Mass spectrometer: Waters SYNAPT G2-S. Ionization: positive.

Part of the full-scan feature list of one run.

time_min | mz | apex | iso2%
4.11 | 828.5488 | 5.6e3 | -
4.11 | 548.2728 | 5.5e3 | -
4.11 | 320.9878 | 5.0e3 | -
4.11 | 602.2026 | 4.8e3 | -
4.11 | 818.5060 | 4.6e3 | -
4.11 | 724.0985 | 4.5e3 | -
4.11 | 562.2281 | 4.3e3 | -
4.11 | 506.2628 | 4.0e3 | -
4.11 | 538.2298 | 4.0e3 | -
4.11 | 114.0665 | 3.9e3 | -
4.11 | 289.0384 | 3.8e3 | -
4.11 | 794.5073 | 3.8e3 | -
4.11 | 288.2165 | 3.8e3 | -
4.11 | 824.5505 | 3.8e3 | -
4.11 | 556.2173 | 3.7e3 | -
4.11 | 590.3555 | 3.6e3 | -
4.11 | 222.0196 | 3.2e3 | -
4.11 | 460.2806 | 3.2e3 | -
4.11 | 586.2290 | 2.8e3 | -
4.11 | 386.2881 | 2.8e3 | -
4.11 | 554.2036 | 2.6e3 | -
4.11 | 220.1327 | 2.4e3 | -
4.11 | 433.2310 | 2.3e3 | -
4.11 | 181.0978 | 2.2e3 | -
4.11 | 842.5059 | 2.2e3 | -
4.11 | 632.2341 | 2.1e3 | -
4.11 | 551.3295 | 2.1e3 | -
4.11 | 845.6912 | 2.0e3 | -
4.11 | 750.5596 | 1.8e3 | -
4.11 | 522.2574 | 1.7e3 | -
4.11 | 616.2560 | 1.3e3 | -
4.11 | 651.1695 | 1.3e3 | -
4.19 | 485.2611 | 9.2e3 | -
4.19 | 267.0582 | 7.5e3 | -
4.19 | 531.2469 | 7.3e3 | -
4.19 | 523.2199 | 7.2e3 | -
4.19 | 507.2464 | 6.4e3 | -
4.19 | 305.0139 | 5.4e3 | -
4.19 | 527.0902 | 5.0e3 | -
4.19 | 296.0636 | 4.8e3 | -
4.19 | 343.0442 | 4.6e3 | -
4.19 | 177.0327 | 2.8e3 | -
4.19 | 596.2084 | 2.4e3 | -
4.19 | 452.2773 | 2.4e3 | -
4.19 | 554.3037 | 1.8e3 | -
4.19 | 841.6630 | 1.6e3 | -
4.19 | 603.3252 | 1.5e3 | -
4.19 | 817.6643 | 1.3e3 | -
4.25 | 125.0712 | 8.6e3 | -
4.25 | 501.2348 | 8.3e3 | -
4.25 | 708.1250 | 4.8e3 | 64
4.25 | 431.2753 | 4.8e3 | -
4.25 | 726.0963 | 4.3e3 | -
4.25 | 532.3349 | 4.2e3 | -
4.25 | 280.0911 | 4.1e3 | -
4.25 | 546.2937 | 3.7e3 | -
4.25 | 563.2180 | 3.5e3 | -
4.25 | 166.0730 | 3.2e3 | -
4.25 | 572.3666 | 3.1e3 | -
4.25 | 538.2380 | 2.8e3 | -
4.25 | 327.0669 | 2.6e3 | -
4.25 | 634.1930 | 2.4e3 | -
4.25 | 385.1718 | 1.9e3 | -
4.25 | 728.0945 | 1.5e3 | -
4.34 | 352.1559 | 2.2e3 | -
4.34 | 515.3124 | 1.8e3 | -
4.40 | 254.1171 | 4.1e3 | -
4.40 | 111.0556 | 3.6e3 | -
4.40 | 502.2571 | 3.5e3 | -
4.40 | 169.0985 | 2.7e3 | -
4.40 | 612.2981 | 2.2e3 | -
4.40 | 420.2198 | 2.1e3 | -
4.40 | 199.1474 | 1.8e3 | -
4.40 | 339.2584 | 1.7e3 | -
4.40 | 354.1722 | 1.6e3 | -
4.40 | 295.2053 | 1.5e3 | -
4.40 | 185.1315 | 1.3e3 | -
4.48 | 360.2736 | 5.1e3 | -
4.48 | 183.1151 | 2.4e3 | -
4.48 | 293.2252 | 1.8e3 | -
4.48 | 128.0626 | 1.7e3 | -
4.48 | 141.0702 | 1.7e3 | -
4.48 | 165.0695 | 1.6e3 | -
4.48 | 157.1009 | 1.6e3 | -
4.48 | 787.5956 | 1.5e3 | -
4.48 | 632.2420 | 1.4e3 | -
4.48 | 480.3363 | 1.3e3 | -
4.54 | 135.0669 | 3.2e3 | -
4.54 | 335.0054 | 2.3e3 | -
4.54 | 196.9839 | 1.8e3 | -
4.54 | 200.9652 | 1.4e3 | -
4.54 | 521.2837 | 1.2e3 | -
4.60 | 235.0136 | 5.9e3 | -
4.60 | 137.1098 | 3.7e3 | -
4.60 | 212.9575 | 3.6e3 | -
4.60 | 311.0306 | 3.5e3 | -
4.60 | 705.1297 | 3.0e3 | -
4.60 | 198.9677 | 3.0e3 | -
4.60 | 781.1471 | 2.6e3 | -
4.60 | 137.2813 | 2.6e3 | -
4.60 | 137.3384 | 2.5e3 | -
4.60 | 701.4066 | 2.2e3 | -
4.60 | 181.0099 | 2.2e3 | -
4.60 | 137.1686 | 2.2e3 | -
4.60 | 137.2171 | 2.0e3 | -
4.60 | 219.0362 | 2.0e3 | -
4.60 | 137.2521 | 1.7e3 | -
4.60 | 358.2581 | 1.2e3 | -
4.69 | 602.2645 | 7.0e3 | -
4.69 | 547.1856 | 6.9e3 | -
4.69 | 586.2725 | 5.5e3 | -
4.69 | 137.3071 | 3.7e3 | -
4.69 | 274.2010 | 2.5e3 | -
4.69 | 531.2106 | 2.1e3 | -
4.69 | 531.1895 | 2.1e3 | -
4.69 | 137.3309 | 1.8e3 | -
4.69 | 731.1339 | 1.7e3 | -
4.69 | 346.3096 | 1.7e3 | -
4.69 | 429.3297 | 1.7e3 | -
4.69 | 604.2638 | 1.5e3 | -
4.69 | 465.3440 | 1.4e3 | -
4.69 | 365.2758 | 1.4e3 | -
4.75 | 381.2502 | 5.2e3 | -
4.75 | 293.0737 | 4.1e3 | -
4.75 | 122.0241 | 3.0e3 | -
4.75 | 409.2805 | 2.5e3 | -
4.75 | 116.1074 | 2.2e3 | -
4.75 | 284.1364 | 1.8e3 | -
4.83 | 309.0478 | 7.9e3 | -
4.83 | 271.0923 | 3.3e3 | -
4.83 | 486.5016 | 2.2e3 | -
4.83 | 175.0015 | 1.8e3 | -
4.83 | 233.0779 | 1.3e3 | -
4.89 | 240.2684 | 3.1e3 | -
4.89 | 176.1281 | 2.9e3 | -
4.89 | 334.3372 | 2.6e3 | -
4.89 | 592.2609 | 1.7e3 | -
4.89 | 568.2636 | 1.5e3 | -
4.89 | 212.2371 | 1.5e3 | -
4.89 | 430.3877 | 1.4e3 | -
4.89 | 184.1802 | 1.1e3 | -
4.89 | 153.1024 | 8.6e2 | -
4.97 | 213.1234 | 8.5e3 | -
4.97 | 623.3192 | 2.7e3 | -
4.97 | 228.1015 | 2.4e3 | -
4.97 | 459.4753 | 1.6e3 | -
4.97 | 283.1740 | 1.2e3 | -
5.03 | 155.0822 | 4.8e3 | -
5.03 | 580.3023 | 4.6e3 | -
5.03 | 722.5068 | 4.5e3 | -
5.03 | 751.2287 | 3.8e3 | -
5.03 | 296.2939 | 3.5e3 | -
5.03 | 427.3879 | 2.1e3 | -
5.03 | 125.1077 | 1.9e3 | -
5.03 | 212.1068 | 1.6e3 | -
5.03 | 415.2528 | 1.6e3 | -
5.03 | 837.2336 | 1.3e3 | -
5.10 | 564.3080 | 4.9e3 | -
5.10 | 574.3484 | 2.7e3 | -
5.10 | 336.0698 | 2.5e3 | -
5.10 | 196.1128 | 2.4e3 | -
5.10 | 486.3134 | 2.0e3 | -
5.10 | 497.2776 | 1.8e3 | -
5.10 | 187.1084 | 1.6e3 | -
5.10 | 810.5967 | 1.4e3 | -
5.10 | 572.3606 | 1.4e3 | -
5.18 | 152.0570 | 8.8e3 | -
5.18 | 268.1037 | 8.4e3 | -
5.18 | 173.0711 | 7.7e3 | -
5.18 | 431.2754 | 7.3e3 | -
5.18 | 391.2825 | 6.5e3 | -
5.18 | 447.2493 | 4.8e3 | -
5.18 | 139.0982 | 3.3e3 | -
5.18 | 563.2629 | 2.9e3 | -
5.18 | 132.0812 | 2.9e3 | -
5.18 | 113.0348 | 2.8e3 | -
5.18 | 297.2171 | 2.4e3 | -
5.18 | 243.9437 | 2.3e3 | -
5.18 | 159.1166 | 2.2e3 | -
5.18 | 631.3440 | 2.0e3 | -
5.18 | 133.0861 | 1.7e3 | -
5.18 | 632.2689 | 1.6e3 | -
5.18 | 112.1124 | 1.5e3 | -
5.18 | 512.3331 | 1.3e3 | -
5.18 | 696.4335 | 1.2e3 | -
5.24 | 195.1132 | 7.8e3 | -
5.24 | 297.1230 | 7.6e3 | -
5.24 | 315.1331 | 6.9e3 | -
5.24 | 399.1267 | 6.2e3 | -
5.24 | 663.4512 | 4.6e3 | -
5.24 | 347.1845 | 4.1e3 | -
5.24 | 353.2461 | 3.9e3 | -
5.24 | 786.5936 | 3.5e3 | 28
5.24 | 310.2003 | 3.4e3 | -
5.24 | 194.0673 | 3.4e3 | -
5.24 | 285.0976 | 2.8e3 | -
5.24 | 574.3141 | 2.8e3 | -
5.24 | 551.5004 | 2.5e3 | -
5.24 | 660.4129 | 2.4e3 | -
5.24 | 248.1499 | 2.0e3 | -
